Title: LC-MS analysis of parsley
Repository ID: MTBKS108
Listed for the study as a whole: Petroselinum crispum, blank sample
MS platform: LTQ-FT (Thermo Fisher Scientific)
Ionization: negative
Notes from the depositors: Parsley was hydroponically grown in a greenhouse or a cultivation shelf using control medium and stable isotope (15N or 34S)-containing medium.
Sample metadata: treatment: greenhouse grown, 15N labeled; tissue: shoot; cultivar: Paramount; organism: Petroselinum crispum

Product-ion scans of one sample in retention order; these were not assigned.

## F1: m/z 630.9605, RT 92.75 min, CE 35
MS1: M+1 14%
381.1557 [999]
331.1103 [981]
585.3690 [845]
281.0750 [827]
563.2469 [689]
198.9976 [544]
587.6592 [403]
612.2225 [384]
318.8644 [333]
584.0171 [285]
289.0573 [259]
613.3348 [246]
593.0750 [227]
431.1346 [215]
541.2763 [191]
567.4002 [178]
594.2123 [177]
519.6186 [176]

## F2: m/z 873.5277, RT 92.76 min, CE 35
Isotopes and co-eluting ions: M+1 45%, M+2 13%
813.4321 [999]
827.3733 [424]
828.8427 [99]
829.6201 [87]
790.9248 [55]
563.6011 [35]
647.0529 [35]
749.3359 [32]
333.0141 [29]
856.8337 [22]
834.5541 [20]
793.2524 [20]
789.0665 [19]
485.4497 [17]
855.2184 [15]
605.5775 [15]
797.1964 [15]
411.4777 [14]

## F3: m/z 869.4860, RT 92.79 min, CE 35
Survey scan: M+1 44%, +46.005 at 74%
397.1657 [999]
379.0869 [790]
591.2803 [776]
609.2421 [667]
277.2549 [392]
675.1812 [301]
656.9540 [294]
851.6909 [160]
590.6232 [134]
825.4242 [125]
415.3148 [120]
565.2440 [107]
851.0261 [97]
287.0900 [90]
441.2416 [79]
829.0255 [70]
439.2935 [65]
789.1752 [54]

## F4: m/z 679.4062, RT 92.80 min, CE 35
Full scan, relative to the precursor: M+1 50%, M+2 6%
211.2453 [999]
249.2100 [747]
635.1048 [717]
429.2520 [606]
447.1873 [446]
660.4306 [242]
484.9959 [179]
661.1333 [142]
253.1186 [123]
661.7491 [105]
643.4136 [104]
549.6653 [83]
605.5538 [80]
543.5399 [72]
616.8395 [72]
595.3049 [69]
577.4496 [68]
415.4080 [58]

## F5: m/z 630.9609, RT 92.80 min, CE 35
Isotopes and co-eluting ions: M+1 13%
281.1159 [999]
563.2391 [813]
613.3763 [724]
380.9503 [661]
584.9762 [590]
586.3409 [556]
612.5093 [533]
369.3665 [381]
584.3067 [356]
331.1155 [311]
587.3217 [304]
559.5034 [253]
455.4729 [236]
481.2380 [235]
501.2517 [217]
223.0059 [211]
337.3736 [210]
570.4548 [196]

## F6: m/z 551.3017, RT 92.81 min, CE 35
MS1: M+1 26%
431.3943 [999]
533.4708 [594]
489.5802 [439]
507.5927 [180]
285.2435 [159]
413.3477 [134]
514.9962 [121]
483.3567 [108]
349.1337 [104]
477.4931 [57]
433.4742 [46]
495.2760 [45]
504.9804 [41]
504.0546 [38]
515.6215 [37]
490.2785 [32]
454.9680 [31]
493.4004 [31]

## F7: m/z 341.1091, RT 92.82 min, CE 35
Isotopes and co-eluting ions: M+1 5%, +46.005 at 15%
323.3461 [999]
178.9217 [598]
182.9886 [432]
297.2231 [355]
279.2942 [327]
322.3218 [230]
184.0033 [200]
325.3700 [184]
281.1143 [136]
113.0050 [111]
305.1732 [104]
184.9045 [90]
160.9576 [77]
142.9968 [76]
130.9579 [73]
295.2050 [71]
198.1757 [59]
199.1147 [58]

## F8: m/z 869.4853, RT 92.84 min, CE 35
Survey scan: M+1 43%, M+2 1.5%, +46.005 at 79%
397.1910 [999]
379.1089 [965]
591.2172 [886]
675.1282 [683]
656.8912 [552]
609.3370 [516]
277.3168 [321]
825.3765 [264]
807.2545 [249]
287.0976 [195]
415.0096 [183]
767.7538 [145]
443.5381 [128]
573.6151 [117]
851.3350 [105]
836.6815 [100]
865.7733 [93]
849.8893 [82]

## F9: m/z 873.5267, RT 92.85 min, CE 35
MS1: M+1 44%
813.4574 [999]
827.3799 [734]
768.6032 [92]
828.9689 [79]
812.7252 [77]
647.5240 [41]
801.0549 [39]
785.1273 [34]
643.1404 [28]
810.7962 [28]
780.9651 [24]
447.3971 [22]
521.1613 [21]
459.4572 [21]
809.1526 [20]
585.5762 [19]
594.1280 [15]
604.1257 [15]

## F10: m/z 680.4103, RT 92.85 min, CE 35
249.2677 [999]
635.8929 [705]
662.3040 [695]
212.1567 [582]
447.1783 [538]
211.1583 [497]
250.3154 [492]
661.3140 [430]
448.2177 [380]
429.3045 [346]
606.2675 [264]
636.4949 [251]
619.4532 [194]
281.2303 [183]
644.1923 [182]
565.4125 [179]
330.9737 [158]
485.8710 [145]

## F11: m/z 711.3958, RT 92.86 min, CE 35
279.2416 [999]
280.3510 [822]
665.1437 [189]
447.4304 [108]
448.3774 [105]
281.3150 [57]
450.2123 [54]
692.9482 [38]
667.1600 [28]
531.0809 [24]
449.2353 [24]
675.3476 [22]
693.9013 [20]
639.4549 [20]
277.2642 [19]
651.2206 [15]
430.2054 [15]
431.3660 [15]

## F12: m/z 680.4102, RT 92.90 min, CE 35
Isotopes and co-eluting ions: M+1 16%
636.1483 [999]
249.2117 [865]
211.2175 [776]
429.1730 [531]
661.5864 [482]
212.1915 [394]
447.2885 [345]
281.0709 [323]
635.0706 [312]
430.2338 [300]
621.6634 [243]
644.8997 [218]
331.1344 [206]
563.7161 [164]
486.1194 [160]
566.6740 [146]
619.5710 [133]
415.2399 [128]

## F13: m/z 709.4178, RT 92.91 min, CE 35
279.2437 [999]
447.2394 [137]
449.3849 [54]
277.2432 [42]
691.5351 [26]
252.9144 [16]
429.3122 [13]
431.4247 [12]
665.0919 [12]
663.3182 [12]

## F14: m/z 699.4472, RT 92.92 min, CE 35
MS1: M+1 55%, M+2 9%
553.5580 [999]
535.2898 [56]
684.5696 [26]
683.6017 [25]
680.9393 [25]
425.8885 [14]
641.3523 [12]
485.5633 [11]
365.3734 [10]

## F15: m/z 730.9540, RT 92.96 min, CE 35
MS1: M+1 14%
281.0407 [999]
712.4951 [845]
381.0554 [581]
672.5256 [546]
481.1618 [484]
331.1479 [369]
663.4825 [348]
389.2042 [328]
703.5860 [271]
319.1383 [270]
317.0301 [213]
493.0285 [189]
369.1600 [172]
696.3771 [170]
646.5400 [165]
644.7626 [160]
695.4737 [147]
603.6500 [144]

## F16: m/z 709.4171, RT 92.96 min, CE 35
279.1761 [999]
447.3257 [114]
449.3840 [62]
690.9918 [35]
429.2501 [18]
431.0963 [14]

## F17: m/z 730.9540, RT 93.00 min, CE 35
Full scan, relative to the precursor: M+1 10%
684.3038 [999]
280.9499 [965]
712.7838 [770]
431.0502 [644]
583.2380 [631]
702.2885 [557]
713.6362 [535]
481.1755 [484]
261.3155 [470]
551.6717 [463]
369.0677 [373]
671.8757 [370]
585.5908 [352]
508.4404 [316]
219.0810 [292]
269.1131 [283]
380.9913 [280]
711.1409 [273]

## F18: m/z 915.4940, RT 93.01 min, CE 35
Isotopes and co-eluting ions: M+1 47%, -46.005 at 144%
557.1711 [999]
730.4468 [897]
777.6352 [873]
894.7409 [787]
685.8222 [785]
897.2692 [532]
335.1942 [507]
547.2557 [464]
455.1444 [354]
463.1377 [292]
800.2086 [283]
855.6652 [273]
782.7703 [267]
850.7386 [245]
786.3232 [227]
779.0925 [224]
833.0399 [201]

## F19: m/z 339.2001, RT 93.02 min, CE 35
183.0731 [999]
321.1982 [360]
295.1974 [242]
198.0706 [125]
184.0743 [104]
170.0706 [60]
197.0453 [54]
277.3410 [53]
239.1736 [50]
279.0224 [29]
309.6884 [27]
234.9100 [26]
303.3506 [25]
324.1484 [25]
254.9160 [23]
271.0999 [21]
275.1245 [20]
297.1487 [19]

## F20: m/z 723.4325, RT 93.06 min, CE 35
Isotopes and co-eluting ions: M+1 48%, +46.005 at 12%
705.6523 [999]
678.8035 [564]
663.3840 [255]
677.3524 [206]
576.3812 [195]
463.1325 [192]
679.6913 [182]
529.5471 [154]
445.1686 [147]
664.3267 [144]
703.1564 [143]
250.0405 [128]
593.3028 [117]
704.5894 [114]
495.7070 [112]
637.1218 [100]
577.5414 [98]
389.2763 [97]

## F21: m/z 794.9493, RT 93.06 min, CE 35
730.9887 [999]
748.5435 [160]
750.8333 [48]
710.0568 [43]
537.3162 [35]
538.1964 [28]
710.6651 [22]
775.0075 [20]
776.2966 [20]
777.7438 [20]
664.3715 [17]
696.0956 [17]
766.6619 [15]
403.1634 [14]
285.0656 [13]
715.8090 [12]
720.0241 [11]

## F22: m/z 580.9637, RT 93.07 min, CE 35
562.3455 [999]
563.4127 [884]
534.2618 [579]
280.9308 [517]
536.9160 [452]
521.3520 [400]
325.1868 [335]
269.0834 [329]
430.9926 [265]
481.2126 [232]
479.3855 [228]
550.4232 [221]
326.1790 [203]
371.3677 [202]
432.4641 [202]
410.1529 [195]
318.9839 [187]
411.2470 [182]

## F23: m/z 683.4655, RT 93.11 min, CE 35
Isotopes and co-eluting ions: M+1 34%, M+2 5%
277.1851 [999]
665.1617 [143]
666.1559 [138]
423.2396 [107]
445.3853 [106]
623.3625 [104]
253.0599 [70]
567.8852 [66]
664.3176 [62]
615.6489 [58]
463.4054 [55]
473.7424 [54]
625.3653 [49]
449.2705 [49]
663.0604 [47]
323.3489 [46]
508.7933 [41]
645.3155 [41]

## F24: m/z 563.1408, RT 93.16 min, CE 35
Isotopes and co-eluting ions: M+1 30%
269.0527 [999]
431.1544 [195]
545.5032 [40]
443.0177 [35]
311.1268 [28]
519.4623 [27]
517.1879 [16]
328.1761 [14]
503.5139 [14]
270.1202 [13]
544.6999 [13]
487.4557 [12]
516.5065 [11]

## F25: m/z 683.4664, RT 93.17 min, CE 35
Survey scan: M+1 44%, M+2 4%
277.2694 [999]
255.2133 [347]
423.2366 [153]
665.5971 [85]
623.0497 [61]
639.3986 [53]
610.6841 [49]
647.4356 [48]
664.9904 [46]
625.2513 [43]
447.4203 [40]
666.2878 [39]
641.1627 [39]
551.1609 [38]
648.5682 [35]
607.0171 [35]
521.1741 [33]
395.4366 [33]

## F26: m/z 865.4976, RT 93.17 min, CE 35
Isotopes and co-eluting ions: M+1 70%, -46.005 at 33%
569.5759 [999]
806.8552 [889]
537.3215 [822]
847.6556 [624]
613.5157 [513]
473.1343 [500]
491.4964 [478]
443.2795 [417]
805.4274 [370]
563.5120 [299]
431.2517 [298]
701.4028 [272]
575.5902 [258]
609.2850 [251]
709.5878 [231]
795.7772 [231]
395.4618 [231]
829.3863 [205]

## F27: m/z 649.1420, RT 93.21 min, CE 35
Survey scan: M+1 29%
605.1016 [999]
631.5024 [162]
602.8638 [52]
589.2081 [49]
465.5157 [43]
389.2847 [37]
613.6532 [36]
563.3474 [34]
632.5793 [34]
649.1480 [33]
630.4481 [33]
564.8568 [31]
433.2883 [31]
485.4513 [29]
591.3964 [27]
589.8799 [25]
361.2958 [24]
603.6747 [23]

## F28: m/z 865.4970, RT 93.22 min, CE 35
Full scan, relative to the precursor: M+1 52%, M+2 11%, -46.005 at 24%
609.1000 [999]
847.2370 [921]
819.5188 [722]
813.6566 [524]
846.3638 [502]
856.6039 [430]
586.1253 [412]
537.5150 [346]
803.4733 [327]
587.3331 [317]
251.2643 [292]
821.5790 [257]
281.3252 [256]
759.8902 [254]
758.7386 [230]
808.1553 [229]
731.2186 [229]
848.9662 [215]

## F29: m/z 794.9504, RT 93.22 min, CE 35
730.8847 [999]
748.5407 [158]
538.4234 [75]
710.4561 [45]
750.8861 [31]
776.4811 [26]
774.8803 [25]
605.3382 [13]
738.1041 [12]
662.1485 [12]
734.4729 [11]
464.4153 [11]
537.5875 [10]
709.2870 [10]

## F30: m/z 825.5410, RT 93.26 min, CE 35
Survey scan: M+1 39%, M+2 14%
765.4660 [999]
804.8253 [71]
781.1883 [62]
789.3745 [47]
779.7276 [46]
277.2582 [44]
807.3139 [35]
808.2560 [34]
494.3093 [27]
594.9810 [26]
477.3559 [25]
729.7861 [19]
605.0919 [19]
763.7429 [18]
476.2170 [18]
472.7800 [16]
766.0961 [14]
577.5479 [13]

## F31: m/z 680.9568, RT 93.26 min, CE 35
636.2870 [999]
663.5117 [738]
250.1816 [440]
448.1949 [416]
211.1130 [373]
662.6371 [286]
249.2156 [232]
621.4611 [225]
481.1020 [165]
537.4800 [163]
634.6276 [159]
641.0150 [155]
380.7909 [138]
212.2551 [125]
423.7059 [122]
319.0342 [114]
235.1326 [114]
665.4078 [112]

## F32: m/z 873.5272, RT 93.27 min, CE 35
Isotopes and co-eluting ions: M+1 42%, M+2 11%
814.2971 [999]
828.2288 [522]
855.1893 [83]
393.1161 [58]
820.2007 [54]
322.2783 [43]
829.9440 [38]
790.0733 [38]
566.5057 [26]
488.2368 [25]
471.4974 [22]
856.6039 [22]
485.3649 [21]
577.8138 [19]
530.6593 [19]
798.6866 [18]
831.0534 [17]
791.1003 [14]

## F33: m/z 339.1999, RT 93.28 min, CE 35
183.0181 [999]
295.2264 [329]
321.2291 [309]
277.2776 [134]
279.2129 [131]
239.0810 [87]
184.0237 [83]
170.0305 [70]
198.0388 [66]
197.2195 [58]
225.1326 [55]
323.2504 [42]
254.9282 [41]
303.3576 [34]
324.1325 [30]
280.9124 [30]
211.1451 [29]
311.3124 [27]

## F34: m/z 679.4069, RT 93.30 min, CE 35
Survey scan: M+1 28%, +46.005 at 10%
635.0132 [999]
211.1663 [910]
249.1585 [505]
661.5688 [315]
429.3746 [279]
447.0953 [223]
633.1057 [170]
253.1782 [129]
660.4564 [125]
643.3950 [118]
605.0471 [105]
635.7109 [103]
599.4124 [68]
379.3704 [64]
415.3786 [60]
527.3754 [57]
573.2698 [56]
484.7985 [55]

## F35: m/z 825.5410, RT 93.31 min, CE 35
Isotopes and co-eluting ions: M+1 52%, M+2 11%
765.3567 [999]
804.9523 [98]
781.1609 [66]
764.7472 [57]
624.7017 [34]
779.6580 [33]
766.0200 [30]
616.8391 [26]
747.9467 [26]
626.1979 [24]
789.7986 [22]
808.3522 [22]
760.7677 [19]
706.8237 [19]
278.2301 [18]
741.1700 [18]
749.3447 [17]
454.9781 [16]

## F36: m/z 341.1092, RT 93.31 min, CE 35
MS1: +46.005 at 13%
323.2791 [999]
178.9846 [599]
279.2806 [434]
297.2180 [343]
325.2932 [237]
182.9483 [158]
185.0148 [156]
160.9236 [122]
184.0074 [115]
143.0444 [96]
322.3784 [96]
283.2357 [68]
280.6946 [67]
313.2090 [60]
305.3806 [58]
227.1539 [55]
130.8951 [50]
113.1453 [50]

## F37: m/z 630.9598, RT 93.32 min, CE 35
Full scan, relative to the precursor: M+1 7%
279.3108 [999]
563.1566 [408]
381.1423 [303]
281.0807 [279]
612.4690 [269]
431.0701 [267]
585.2292 [219]
331.1558 [200]
319.2136 [189]
587.2637 [131]
594.7155 [95]
586.3204 [89]
613.5643 [77]
583.8304 [77]
491.4348 [68]
389.3834 [60]
258.2545 [55]
560.5134 [54]

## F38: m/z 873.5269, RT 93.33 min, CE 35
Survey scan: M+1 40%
814.5433 [999]
828.2823 [592]
854.9284 [96]
830.3102 [91]
813.6323 [81]
856.9659 [66]
810.9998 [52]
768.1663 [50]
790.5616 [50]
484.1782 [43]
808.3251 [41]
776.5679 [39]
727.6749 [36]
517.3796 [36]
343.0404 [33]
802.4628 [29]
717.2601 [25]
749.3199 [25]

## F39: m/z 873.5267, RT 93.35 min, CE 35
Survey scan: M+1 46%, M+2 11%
813.4262 [999]
827.2762 [738]
767.6661 [47]
829.2563 [35]
467.5298 [26]
292.9807 [19]
811.6096 [17]
339.1958 [17]
515.8107 [15]
605.5439 [15]
853.0339 [15]
807.3477 [13]
379.2032 [13]

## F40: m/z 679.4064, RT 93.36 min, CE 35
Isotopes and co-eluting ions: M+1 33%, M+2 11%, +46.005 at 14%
635.2299 [999]
211.2226 [845]
249.2191 [464]
447.1187 [437]
429.2551 [275]
661.6080 [153]
479.2020 [86]
617.8657 [72]
576.8811 [69]
277.3481 [67]
453.3539 [63]
605.1558 [61]
660.5488 [60]
619.5606 [59]
543.8494 [58]
592.9322 [57]
407.4396 [55]
591.5026 [50]

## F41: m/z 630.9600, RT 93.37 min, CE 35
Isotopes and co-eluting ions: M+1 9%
279.2337 [999]
280.8233 [655]
563.0894 [496]
585.1472 [362]
613.3494 [274]
369.1132 [239]
381.1218 [209]
431.1213 [205]
331.0798 [198]
594.8879 [167]
587.3830 [150]
320.0526 [142]
613.9675 [111]
571.6907 [109]
589.4370 [97]
441.4376 [92]
528.7346 [90]
448.4942 [90]

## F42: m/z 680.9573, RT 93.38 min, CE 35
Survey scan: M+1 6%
662.5880 [999]
635.7018 [944]
331.2221 [928]
212.2361 [788]
380.8800 [733]
663.4559 [657]
447.2535 [567]
218.9644 [531]
448.2393 [525]
636.4210 [516]
634.8141 [498]
281.1720 [469]
607.4698 [463]
319.2959 [441]
481.0699 [434]
618.4922 [413]
249.0654 [379]
530.9158 [362]

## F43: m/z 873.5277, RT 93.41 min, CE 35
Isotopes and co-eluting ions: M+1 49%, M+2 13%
813.4988 [999]
827.5120 [475]
826.8921 [126]
829.0450 [90]
789.6932 [37]
767.6104 [35]
775.4374 [32]
855.4100 [27]
854.7333 [21]
547.2368 [17]
853.4347 [15]
795.1270 [13]
749.2440 [11]
769.2653 [10]

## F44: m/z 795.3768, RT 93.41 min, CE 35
730.9259 [999]
749.2659 [382]
538.4402 [49]
750.8609 [36]
777.5167 [27]
537.2997 [22]
735.8094 [20]
539.3986 [18]
759.2821 [16]
709.6417 [12]
715.5682 [11]

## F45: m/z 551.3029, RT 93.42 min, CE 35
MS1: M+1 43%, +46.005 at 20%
533.4736 [999]
489.4703 [981]
431.3215 [793]
507.4583 [230]
505.1454 [163]
467.0546 [149]
483.3913 [132]
515.4073 [111]
397.3080 [105]
532.4367 [96]
445.4459 [91]
413.4127 [86]
467.8138 [83]
534.3307 [75]
531.0782 [69]
492.3848 [66]
509.5126 [63]
506.3049 [57]

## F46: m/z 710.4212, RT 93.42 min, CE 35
279.2685 [999]
280.3375 [160]
447.2491 [137]
277.3336 [52]
448.2842 [36]
449.3577 [28]
429.3290 [20]
431.2653 [15]

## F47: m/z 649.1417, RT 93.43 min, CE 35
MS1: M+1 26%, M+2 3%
605.5972 [999]
606.2282 [705]
631.5318 [661]
591.5399 [324]
606.8705 [317]
590.2178 [317]
604.0630 [209]
632.1981 [145]
493.2712 [136]
584.8511 [118]
629.9734 [114]
458.2473 [106]
464.4716 [94]
395.0484 [93]
368.1483 [92]
331.9983 [87]
379.1633 [86]
552.1848 [86]

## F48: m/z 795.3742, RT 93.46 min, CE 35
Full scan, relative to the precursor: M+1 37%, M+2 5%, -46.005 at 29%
730.9448 [999]
749.2928 [421]
710.5012 [18]
679.5761 [11]
538.3043 [10]
776.2963 [10]
751.3115 [10]

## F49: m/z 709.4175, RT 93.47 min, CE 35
279.2902 [999]
447.2370 [162]
277.2492 [64]
449.3044 [35]
664.8919 [17]
691.8239 [16]
431.2452 [15]
663.2586 [15]
429.2138 [14]
691.0611 [14]
649.6028 [12]

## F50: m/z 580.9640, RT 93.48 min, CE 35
563.6206 [999]
518.6108 [436]
562.4273 [410]
537.3320 [386]
268.9701 [341]
534.9398 [334]
519.4769 [313]
280.9490 [245]
381.1088 [239]
545.0164 [208]
331.1183 [181]
536.2733 [129]
545.6889 [128]
521.4196 [118]
407.2914 [117]
507.6747 [92]
477.5852 [91]
313.0137 [74]

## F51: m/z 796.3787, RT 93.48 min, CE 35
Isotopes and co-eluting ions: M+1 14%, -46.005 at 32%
750.4872 [999]
731.9706 [831]
777.3683 [88]
730.9088 [78]
538.3262 [70]
749.4736 [58]
760.3104 [57]
722.5098 [52]
712.6456 [43]
507.8616 [41]
539.4968 [39]
752.5704 [37]
534.2827 [37]
468.6933 [32]
710.2862 [29]
576.5276 [25]
589.9946 [20]
546.2718 [18]

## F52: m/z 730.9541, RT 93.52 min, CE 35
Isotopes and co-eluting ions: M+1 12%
380.9972 [999]
331.0481 [857]
281.3318 [697]
684.3071 [525]
531.0270 [363]
581.0482 [297]
495.1799 [281]
687.5803 [266]
686.3614 [237]
268.8798 [212]
712.5405 [200]
218.8938 [198]
556.4041 [176]
691.5644 [172]
369.2138 [155]
231.0107 [152]
319.2120 [135]
414.4954 [126]

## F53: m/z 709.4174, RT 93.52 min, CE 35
279.3404 [999]
447.2323 [112]
277.1823 [60]
429.2607 [20]
690.7847 [19]
649.4857 [16]
665.3884 [15]
662.6178 [13]
449.3409 [13]

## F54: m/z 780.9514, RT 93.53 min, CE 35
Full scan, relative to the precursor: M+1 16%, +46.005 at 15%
762.4427 [999]
381.0073 [761]
704.7198 [618]
269.0741 [507]
608.9617 [403]
586.9600 [357]
761.0749 [344]
674.6277 [342]
624.7172 [331]
763.5385 [281]
553.7462 [261]
638.0364 [261]
696.5288 [231]
331.0113 [213]
737.2770 [203]
351.4133 [190]
658.9833 [188]
280.7573 [172]

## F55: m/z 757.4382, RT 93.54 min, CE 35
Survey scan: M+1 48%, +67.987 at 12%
679.2063 [999]
702.6037 [555]
739.4661 [495]
672.4315 [376]
665.5715 [308]
370.8492 [292]
712.0922 [268]
696.9865 [253]
559.6812 [208]
713.3268 [208]
623.3430 [204]
692.5968 [165]
479.4820 [159]
697.7031 [157]
717.7991 [139]
583.5821 [137]
737.0580 [122]
521.4827 [119]

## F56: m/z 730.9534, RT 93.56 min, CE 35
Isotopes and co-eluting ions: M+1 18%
281.0937 [999]
331.0307 [934]
712.2806 [895]
683.8986 [665]
419.0775 [546]
530.9913 [538]
481.4593 [534]
645.0082 [471]
640.5331 [444]
380.9742 [419]
431.0674 [374]
458.4589 [374]
548.2664 [365]
296.2305 [359]
580.8106 [355]
219.0573 [303]
432.3215 [301]
586.0292 [295]

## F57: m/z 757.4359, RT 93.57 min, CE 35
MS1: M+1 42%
679.2142 [999]
739.5568 [364]
697.7863 [194]
737.1385 [166]
710.2654 [163]
628.8493 [117]
699.5419 [117]
709.0786 [111]
376.2721 [105]
711.0675 [85]
428.0526 [84]
494.9390 [80]
665.3865 [80]
635.5538 [77]
653.5454 [76]
467.7127 [76]
712.6280 [75]
637.2241 [69]

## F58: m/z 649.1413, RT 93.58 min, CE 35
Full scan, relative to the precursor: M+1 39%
606.2615 [999]
631.5646 [797]
605.3472 [450]
632.4980 [406]
587.4887 [298]
592.1149 [254]
501.3503 [217]
589.6308 [191]
489.5092 [186]
607.7836 [167]
429.3340 [162]
546.3911 [140]
613.3871 [112]
596.2337 [110]
560.2006 [108]
519.3841 [107]
549.4877 [101]
634.4544 [93]

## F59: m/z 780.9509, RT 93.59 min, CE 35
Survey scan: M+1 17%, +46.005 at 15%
762.6637 [999]
319.2416 [600]
763.6302 [575]
278.2098 [529]
580.3035 [407]
744.6481 [297]
605.0105 [291]
631.2507 [227]
679.3073 [224]
270.2724 [204]
495.4554 [199]
733.3093 [197]
300.1671 [189]
696.4921 [177]
632.4048 [166]
531.2562 [164]
688.5803 [160]
735.1541 [143]

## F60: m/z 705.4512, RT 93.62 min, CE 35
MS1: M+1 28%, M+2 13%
277.3001 [999]
687.5574 [170]
619.0162 [155]
279.2463 [144]
686.7191 [143]
661.3185 [135]
669.4675 [124]
658.8159 [102]
649.5324 [88]
515.4541 [75]
617.4371 [68]
493.8708 [67]
647.6829 [59]
653.5760 [58]
555.0875 [58]
643.7749 [57]
660.0424 [57]
625.6846 [55]
